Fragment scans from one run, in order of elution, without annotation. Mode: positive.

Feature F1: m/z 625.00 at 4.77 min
91.055 24
105.070 17
107.085 17
109.066 17
112.112 100
115.055 23
119.086 17
120.081 35
123.082 53
128.064 21
134.097 19
135.081 18
136.077 18
137.097 14
147.089 28
149.097 17
175.114 16
177.097 24
200.072 14
212.131 16
226.158 27
293.137 18
307.152 15
311.182 14
396.227 20
509.293 32
523.273 19
539.302 21

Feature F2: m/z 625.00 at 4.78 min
91.055 23
105.070 18
107.085 16
109.067 19
112.112 100
115.055 20
119.086 18
120.081 30
121.100 15
123.081 55
128.064 20
134.097 16
135.082 21
136.076 17
145.098 13
149.098 21
175.112 14
177.094 18
226.158 17
293.136 14
307.153 14
311.183 15
351.179 13
396.229 14
509.293 34
523.273 21
539.302 26
562.393 14

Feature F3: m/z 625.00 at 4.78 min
91.055 21
105.070 17
107.085 18
109.067 18
112.112 100
115.055 21
119.085 17
120.081 23
121.100 15
123.082 58
128.063 18
133.099 15
134.097 16
135.082 20
147.085 17
149.098 22
175.113 15
177.096 22
226.158 14
293.139 16
307.153 15
311.184 17
320.223 14
337.162 14
509.293 31
523.273 23
539.303 30
562.394 18

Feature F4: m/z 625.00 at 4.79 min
91.055 19
105.070 16
107.085 17
109.067 18
112.113 100
115.055 20
119.086 17
120.081 20
121.101 14
123.082 54
128.063 20
129.070 13
133.087 13
134.097 15
135.082 19
149.096 19
175.114 15
177.100 19
212.132 13
293.138 14
307.153 15
311.184 16
320.222 16
337.165 14
509.293 25
523.273 26
539.304 26
562.394 23

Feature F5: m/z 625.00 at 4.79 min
91.054 22
105.070 19
107.085 18
109.067 18
112.112 100
115.055 20
119.086 16
120.082 18
121.100 15
123.081 52
128.063 20
129.070 12
133.090 28
134.097 14
135.082 18
137.098 15
147.081 12
149.098 25
175.114 15
177.097 22
307.153 17
311.183 14
320.223 20
337.159 15
509.294 28
523.274 34
539.302 17
562.393 34

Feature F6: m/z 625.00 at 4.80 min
91.055 23
105.070 19
107.085 19
109.067 18
112.112 100
115.055 23
119.086 19
120.081 16
121.100 15
122.097 14
123.082 49
128.064 22
129.069 13
133.088 31
134.096 14
135.082 21
137.097 15
147.081 13
149.097 28
175.114 16
177.095 18
212.131 14
307.153 14
320.222 24
337.162 17
509.293 33
523.273 36
562.394 42

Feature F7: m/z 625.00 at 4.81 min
91.055 26
95.086 12
105.070 18
107.085 20
109.066 15
112.112 100
115.055 23
119.086 18
120.082 18
121.099 17
122.097 14
123.081 47
128.064 24
129.069 14
133.089 31
134.097 16
135.082 20
137.096 14
145.064 13
149.098 28
175.112 16
177.101 25
307.153 15
320.222 24
337.164 17
509.294 39
523.273 33
562.393 48

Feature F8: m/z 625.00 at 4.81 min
91.054 23
95.086 12
105.070 20
107.086 17
109.066 20
112.113 100
115.055 24
119.086 17
120.081 17
121.101 14
123.082 51
128.063 22
129.070 13
133.089 25
134.098 15
135.081 19
145.064 14
145.098 13
149.098 24
175.112 16
177.095 17
212.133 14
307.152 15
320.223 18
337.163 18
509.294 44
523.274 30
562.394 42

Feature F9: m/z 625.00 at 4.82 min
91.055 25
105.070 21
107.086 17
109.067 20
112.112 100
115.055 25
119.086 19
120.082 18
121.097 15
122.097 13
123.082 51
128.064 22
129.070 13
134.097 14
135.082 22
136.078 12
137.024 13
149.097 17
175.114 16
177.097 24
209.202 12
307.154 13
337.163 15
365.194 13
509.294 46
510.298 12
523.275 23
562.394 30

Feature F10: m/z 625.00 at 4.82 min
91.054 25
105.070 21
107.085 16
109.066 21
112.112 100
115.055 25
119.086 17
120.081 19
121.099 20
123.082 51
128.064 23
129.069 14
134.097 16
135.081 19
137.024 17
137.096 14
145.066 16
149.096 13
161.098 14
175.113 16
177.094 20
209.201 16
307.152 15
435.255 13
509.293 51
510.297 13
523.273 16
562.394 22

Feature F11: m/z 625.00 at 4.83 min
91.055 27
105.070 19
107.085 15
109.066 19
112.113 100
115.055 24
119.085 17
120.081 17
121.101 13
122.097 12
123.082 50
128.063 22
129.069 13
134.097 14
135.082 21
137.024 22
137.096 14
147.080 12
149.097 13
175.114 16
177.095 23
209.202 18
214.123 16
307.154 16
509.293 56
510.298 16
523.275 20
562.393 17

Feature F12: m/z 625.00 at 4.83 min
91.055 24
105.071 20
107.086 16
109.067 21
112.112 100
115.054 21
119.085 18
120.081 22
121.100 18
123.082 51
128.063 21
129.069 15
133.101 15
134.097 15
135.082 20
137.024 30
149.098 16
175.115 16
177.093 19
209.202 18
214.124 23
251.104 15
279.158 14
351.181 14
509.294 76
510.300 20
523.274 21
562.393 18

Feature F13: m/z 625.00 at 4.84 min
91.054 25
105.070 19
107.085 15
109.065 15
112.112 100
115.055 23
119.085 17
120.081 23
121.098 20
123.082 51
128.063 23
133.100 14
134.097 16
135.081 20
137.024 28
149.097 14
175.114 15
177.095 22
209.201 18
214.123 25
251.103 18
307.154 15
325.163 14
450.292 15
509.293 84
510.296 21
523.272 23
562.394 21

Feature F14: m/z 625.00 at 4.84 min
91.055 23
105.070 19
107.086 16
109.067 21
112.112 100
115.055 22
119.085 16
120.081 26
121.101 15
123.083 51
128.064 22
133.101 15
134.097 15
135.082 20
137.024 19
149.098 15
177.095 25
209.202 15
214.123 21
251.105 26
307.153 14
325.164 19
365.196 18
490.257 24
509.294 78
510.297 19
523.273 27
562.393 26

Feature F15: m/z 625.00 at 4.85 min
91.055 25
105.070 19
107.086 17
109.066 21
112.112 100
115.055 24
119.085 18
120.081 30
121.095 28
123.083 55
128.063 22
129.069 15
134.097 17
135.082 19
137.097 17
146.062 15
175.115 17
177.095 24
214.123 15
251.104 33
307.153 15
325.164 20
365.195 18
490.256 28
509.294 68
510.297 19
523.273 30
562.393 29

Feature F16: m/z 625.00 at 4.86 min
91.055 22
105.070 17
107.085 17
109.066 18
112.112 100
115.055 22
119.085 17
120.081 29
122.097 14
123.083 50
128.064 21
133.101 14
134.097 16
135.081 20
137.097 14
177.096 23
251.104 32
267.158 16
278.212 17
307.154 14
325.163 20
365.196 20
435.259 17
490.256 27
509.293 54
510.297 14
523.273 26
562.394 28

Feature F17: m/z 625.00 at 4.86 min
91.055 20
105.070 19
107.086 15
109.067 20
112.112 100
115.055 22
119.086 18
120.081 26
122.097 14
123.082 50
128.064 21
133.101 14
134.096 16
135.082 19
175.113 14
177.097 24
251.103 24
267.158 20
278.211 15
311.185 15
325.162 18
360.252 17
365.194 17
435.256 18
490.256 23
509.294 53
523.273 26
562.393 29

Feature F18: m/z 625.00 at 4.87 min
91.055 21
105.070 17
107.085 15
109.065 16
112.112 100
115.055 23
119.085 16
120.081 23
121.096 24
122.097 14
123.081 41
128.064 21
129.069 15
134.097 15
135.081 21
175.115 14
177.094 17
251.103 18
267.158 20
325.164 17
360.251 17
365.193 17
435.256 15
490.258 16
509.294 60
510.298 14
523.275 23
562.394 23

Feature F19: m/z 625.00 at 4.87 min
91.055 21
105.070 16
109.066 16
112.112 100
114.056 14
115.055 22
119.086 17
120.081 19
121.099 17
123.081 41
128.063 20
134.096 14
135.082 18
147.086 14
149.098 14
175.114 15
177.098 22
267.159 20
311.184 15
325.164 16
351.180 14
360.253 17
365.193 18
435.259 15
509.293 63
510.297 17
523.272 21
562.393 14

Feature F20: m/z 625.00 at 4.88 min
91.055 20
105.071 18
107.085 13
109.066 15
112.112 100
114.056 15
115.055 21
119.086 16
120.081 16
121.099 16
123.082 39
128.063 17
129.070 14
134.097 17
135.082 18
137.097 13
147.088 18
151.122 21
170.118 14
175.115 14
177.096 21
233.202 26
267.160 17
325.164 15
365.193 18
509.293 57
510.298 16
523.273 18

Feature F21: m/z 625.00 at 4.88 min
91.055 18
105.070 16
107.085 13
109.066 15
112.112 100
114.056 12
115.055 21
119.086 16
120.081 14
121.096 22
122.098 12
123.081 40
128.064 18
129.069 12
133.101 13
134.097 17
135.081 15
147.091 18
151.122 32
175.115 14
177.095 19
233.202 41
307.152 12
325.163 15
351.179 12
365.193 18
509.293 48
523.274 18

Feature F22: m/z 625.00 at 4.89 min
69.045 17
91.054 18
105.070 15
107.085 13
109.066 17
112.112 100
114.056 13
115.054 21
119.086 15
120.082 13
122.097 13
123.081 39
128.063 20
134.097 17
135.081 16
137.096 12
147.089 19
151.122 42
175.113 13
177.097 22
184.074 19
233.201 60
271.061 15
325.163 17
336.252 14
365.194 15
509.294 34
523.275 14

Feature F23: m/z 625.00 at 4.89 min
69.045 23
91.055 20
105.070 16
107.086 14
109.066 15
112.112 100
115.054 21
119.086 17
123.081 42
128.065 20
134.097 19
135.082 20
137.097 13
145.099 14
147.087 15
151.122 58
175.114 16
177.097 23
184.074 29
233.201 84
234.204 15
271.061 23
297.216 16
325.163 21
336.252 16
365.193 16
450.293 17
509.294 21

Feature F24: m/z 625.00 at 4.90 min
69.045 26
91.054 20
104.107 19
105.070 17
107.085 16
109.067 18
112.112 100
115.054 24
119.086 16
123.081 45
124.077 17
128.064 21
134.097 19
135.082 18
151.123 64
175.116 19
177.093 17
184.074 47
206.155 18
215.140 16
233.202 93
234.204 18
271.061 31
297.217 21
325.163 22
336.253 16
450.293 19
468.239 18

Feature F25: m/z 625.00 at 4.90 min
69.045 28
91.055 21
104.107 26
105.070 16
109.067 17
112.112 95
115.054 22
119.086 17
121.096 24
123.081 43
124.078 20
128.063 19
134.097 19
135.082 19
151.123 70
175.115 16
177.096 22
184.074 61
206.154 23
215.139 16
233.202 100
234.204 17
263.128 17
271.061 41
297.218 24
325.164 17
450.293 26
468.238 26

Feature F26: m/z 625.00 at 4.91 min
69.045 29
91.055 18
104.107 29
105.070 14
107.085 13
109.066 15
112.112 79
115.055 20
120.081 13
121.097 17
123.081 38
124.077 21
128.063 19
134.097 18
135.081 14
151.123 72
175.114 13
177.096 18
184.074 76
206.154 24
229.050 13
233.202 100
234.204 18
271.060 41
297.218 15
325.164 13
450.291 23
468.237 33

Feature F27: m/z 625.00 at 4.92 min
69.045 30
91.055 13
104.107 28
105.070 11
107.085 10
109.067 12
112.112 59
115.055 15
119.085 12
123.081 31
124.077 18
128.063 14
134.097 16
135.081 12
151.123 69
175.114 10
177.094 12
184.074 70
206.154 20
233.201 100
234.204 18
263.126 9
271.061 30
322.237 12
360.254 9
450.293 15
468.236 31
469.241 9

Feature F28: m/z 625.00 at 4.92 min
69.045 28
91.055 10
104.107 23
105.070 10
107.086 8
109.066 10
112.112 48
115.055 13
119.086 8
121.100 9
123.081 24
124.078 13
128.063 11
133.088 12
134.097 13
135.081 9
151.123 69
177.104 8
184.074 54
206.154 13
233.201 100
234.204 17
263.126 8
271.061 18
322.237 15
450.292 8
468.237 24
553.319 9

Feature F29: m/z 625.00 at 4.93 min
69.045 27
91.055 10
104.107 15
105.070 9
107.086 8
109.067 9
112.112 43
115.055 12
119.086 10
120.082 7
123.081 25
124.078 8
128.063 10
133.087 14
134.097 15
135.082 9
151.123 67
177.102 9
184.074 38
206.154 8
233.202 100
234.204 17
271.061 9
322.238 20
445.206 14
468.237 16
553.319 10
583.329 8

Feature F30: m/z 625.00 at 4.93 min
69.045 28
91.055 14
104.108 11
105.070 10
107.085 9
109.066 10
112.112 55
115.055 15
119.086 11
120.082 9
121.100 9
123.081 32
128.063 13
133.087 11
134.097 22
135.082 11
151.123 67
175.115 10
177.098 20
184.074 29
233.202 100
234.204 18
263.128 12
322.238 35
445.205 34
468.238 12
553.320 13
583.330 14

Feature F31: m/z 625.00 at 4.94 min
69.045 27
91.054 21
105.070 18
112.113 84
115.054 22
119.085 16
120.082 15
121.101 15
123.082 50
128.063 19
129.070 14
134.097 36
135.082 21
151.123 67
175.113 17
177.098 31
184.074 27
233.202 100
234.204 18
263.127 20
322.238 65
323.240 14
333.081 14
445.205 78
446.210 16
553.320 19
567.301 16
583.331 24

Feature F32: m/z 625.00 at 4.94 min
91.055 18
105.070 15
107.086 14
109.067 17
112.112 80
114.056 14
115.055 24
119.085 15
121.099 15
123.081 49
128.063 21
133.099 14
134.097 33
135.082 18
151.122 38
175.113 14
177.096 25
184.075 18
233.202 55
263.126 21
322.238 63
325.162 14
333.080 20
445.205 100
446.209 20
553.320 20
567.299 19
583.329 18

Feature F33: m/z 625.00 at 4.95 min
91.055 20
105.071 14
107.085 13
109.066 16
112.112 80
115.055 21
119.086 14
123.081 45
128.063 19
129.070 13
134.097 28
135.082 17
151.122 21
175.113 13
177.096 24
233.202 28
263.127 24
267.159 13
270.053 13
285.077 13
302.212 15
322.238 43
325.163 13
333.080 18
445.205 100
446.209 21
553.321 23
567.301 20

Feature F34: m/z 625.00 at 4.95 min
91.054 24
105.070 19
107.085 16
109.067 20
112.112 100
115.055 26
119.085 17
120.081 16
123.081 50
128.063 25
134.097 27
135.082 22
145.099 15
151.120 16
177.096 32
233.201 18
263.128 32
267.158 16
270.053 24
285.077 25
302.212 55
322.238 34
325.163 21
333.081 16
445.205 91
446.210 19
553.319 31
567.299 30

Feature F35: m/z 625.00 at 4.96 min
91.055 24
105.070 19
109.066 18
112.113 96
115.054 27
119.086 18
120.082 16
123.082 48
128.063 25
129.070 17
134.097 21
135.082 19
145.075 15
175.116 16
177.096 31
242.058 18
263.128 31
267.157 17
270.053 31
285.077 33
302.212 100
303.215 22
322.238 17
325.163 20
361.220 15
445.206 53
553.320 36
567.300 30

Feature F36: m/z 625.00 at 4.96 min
91.055 21
105.070 12
107.085 11
109.066 13
112.113 71
115.055 21
119.086 13
121.099 14
123.081 39
128.063 17
134.098 12
135.082 16
137.097 11
141.069 11
145.075 23
175.114 12
177.097 27
242.059 15
263.127 20
270.053 26
285.077 25
302.212 100
303.214 21
325.163 13
367.209 11
445.205 17
553.320 34
567.300 22

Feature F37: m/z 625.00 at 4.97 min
91.055 19
105.070 15
107.085 12
109.065 11
112.112 71
115.055 21
119.086 12
120.081 12
121.098 16
123.082 35
128.063 17
129.069 12
134.097 12
135.082 14
145.076 34
149.098 11
175.114 12
177.097 23
242.059 11
263.127 14
270.053 20
285.076 20
302.212 100
303.214 20
367.210 12
553.320 40
554.324 11
567.300 18

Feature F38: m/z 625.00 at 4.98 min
91.054 25
105.071 18
107.086 14
109.067 20
112.112 100
115.054 26
119.086 17
120.082 16
121.100 16
123.081 44
128.063 25
133.102 14
134.097 14
135.083 22
137.096 14
145.075 36
175.113 15
177.096 24
261.111 14
270.054 17
285.076 17
302.212 88
303.215 18
365.193 15
367.210 14
553.320 66
554.323 18
567.301 22

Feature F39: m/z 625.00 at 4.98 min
91.054 25
105.070 19
107.084 17
109.067 21
112.112 100
115.055 28
119.085 17
120.082 16
121.100 17
123.081 44
128.064 24
134.096 15
135.081 19
137.097 16
145.075 22
149.098 17
156.078 18
175.114 17
177.096 27
193.131 15
261.111 19
302.211 51
325.163 17
365.195 15
423.361 15
553.319 89
554.322 24
567.300 20

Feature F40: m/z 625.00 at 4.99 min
91.055 22
105.070 15
107.085 14
109.067 17
112.113 94
115.055 25
119.085 17
120.082 16
123.081 42
128.063 18
129.068 14
134.097 14
135.082 18
137.097 14
148.113 13
156.078 28
175.115 16
177.096 22
212.131 13
261.111 18
275.212 14
302.212 22
325.163 15
395.205 13
423.363 14
553.319 100
554.322 27
567.300 21

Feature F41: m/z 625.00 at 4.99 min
91.055 20
105.070 14
107.085 14
109.068 20
110.070 17
112.112 92
115.055 26
119.085 16
121.099 15
123.081 42
128.063 21
129.068 14
134.097 13
135.081 16
136.077 18
137.096 13
149.098 14
156.078 46
175.115 15
177.096 23
193.130 14
261.111 24
365.193 14
376.163 19
521.217 13
553.320 100
554.323 27
567.299 25

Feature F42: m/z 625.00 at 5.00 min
91.054 21
105.070 18
107.086 17
109.067 18
110.071 23
112.112 100
115.054 23
119.086 18
120.081 17
121.099 16
123.081 48
128.064 22
135.081 18
136.077 24
137.097 17
149.098 17
156.078 60
177.096 24
193.129 17
212.131 16
226.158 20
261.111 30
365.196 18
376.162 28
521.215 18
553.320 80
554.322 21
567.299 28

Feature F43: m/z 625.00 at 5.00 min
91.055 21
105.070 17
107.086 17
109.067 21
110.070 24
112.112 100
115.055 24
119.086 19
120.081 21
121.099 20
123.081 53
128.063 23
135.082 23
136.078 25
149.098 20
152.068 17
156.077 59
175.114 17
177.097 26
226.160 31
261.111 34
351.179 16
365.194 20
376.163 30
381.190 19
521.216 18
553.320 57
567.299 27

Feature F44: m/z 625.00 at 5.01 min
91.055 22
105.070 18
109.066 19
110.071 18
112.113 100
115.055 24
119.085 18
120.081 20
123.081 52
128.063 23
129.069 17
135.082 19
136.077 22
137.096 16
149.098 16
152.068 18
156.078 46
175.115 16
177.096 27
226.159 29
261.111 29
267.159 16
365.192 16
376.163 23
381.190 18
507.250 17
553.319 45
567.299 22

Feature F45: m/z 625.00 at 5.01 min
91.055 25
105.070 18
107.085 17
109.066 20
112.112 100
115.055 28
119.086 20
120.081 22
121.099 18
123.081 52
128.064 23
129.069 21
135.082 22
136.077 17
149.098 18
156.078 37
175.114 16
177.096 30
226.159 24
261.111 29
267.159 23
351.177 18
365.193 20
376.163 16
381.190 19
507.251 29
553.319 58
567.301 23

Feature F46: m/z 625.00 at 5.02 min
91.055 23
105.071 19
107.086 17
109.067 19
112.113 100
115.055 26
119.086 19
120.082 18
123.082 52
128.063 23
129.069 19
133.099 17
135.082 22
137.096 18
147.080 16
152.067 16
156.077 20
177.097 31
226.158 16
261.112 31
267.158 23
351.179 18
365.194 24
507.251 28
539.290 16
553.320 69
554.325 18
567.301 23

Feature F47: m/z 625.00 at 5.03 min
91.054 22
105.071 19
107.085 18
109.066 21
112.113 100
115.055 28
119.086 19
120.081 17
121.100 18
123.081 49
128.064 26
129.068 18
135.082 21
145.099 16
147.084 21
175.113 19
177.098 34
198.128 20
199.136 18
261.111 33
267.158 31
293.214 17
351.179 19
365.193 21
507.251 20
553.320 77
554.323 23
567.300 23

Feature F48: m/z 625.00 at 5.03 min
91.055 22
105.070 19
107.086 19
109.067 19
112.113 100
115.055 28
119.085 18
120.082 18
121.099 19
123.081 50
128.063 27
129.069 20
135.083 23
147.083 16
175.114 18
177.096 26
198.129 19
199.135 18
256.170 16
261.111 34
267.158 28
293.217 16
351.179 22
365.194 19
406.218 17
553.320 78
554.322 22
567.299 18

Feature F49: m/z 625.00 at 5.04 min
91.054 23
105.070 18
107.085 17
109.066 17
112.113 100
115.055 28
119.086 21
120.082 18
121.099 18
123.081 51
128.063 26
129.069 18
133.090 28
135.081 20
137.096 14
147.085 16
175.111 14
177.098 29
199.136 15
261.111 35
267.157 29
351.179 23
356.207 15
365.193 20
406.218 24
553.320 72
554.323 20
567.299 21

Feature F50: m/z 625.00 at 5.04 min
91.055 25
105.070 19
107.085 17
109.066 18
112.112 100
115.055 28
119.085 17
120.081 17
121.097 23
123.081 49
128.063 26
129.069 18
133.089 16
135.082 19
137.097 16
175.114 17
177.098 29
261.111 31
267.158 23
293.216 17
295.153 18
337.249 15
351.179 24
356.208 15
365.194 18
406.218 21
553.319 57
567.299 20

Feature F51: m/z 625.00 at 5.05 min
91.055 25
105.070 20
109.066 18
112.112 100
115.055 27
119.086 19
120.082 18
121.098 19
123.081 49
128.063 25
129.069 17
135.082 21
137.096 15
149.024 17
177.097 30
212.131 16
219.148 15
261.111 28
267.158 16
293.214 22
295.152 24
337.250 17
351.179 23
365.196 15
406.218 17
487.313 19
553.319 34
567.298 18

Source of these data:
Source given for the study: cover crops
Sample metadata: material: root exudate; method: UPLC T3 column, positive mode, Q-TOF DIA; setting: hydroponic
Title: CoverCrop RootExudates LCMS/MS DIA
Tags: cover crops, root exudates
Accession: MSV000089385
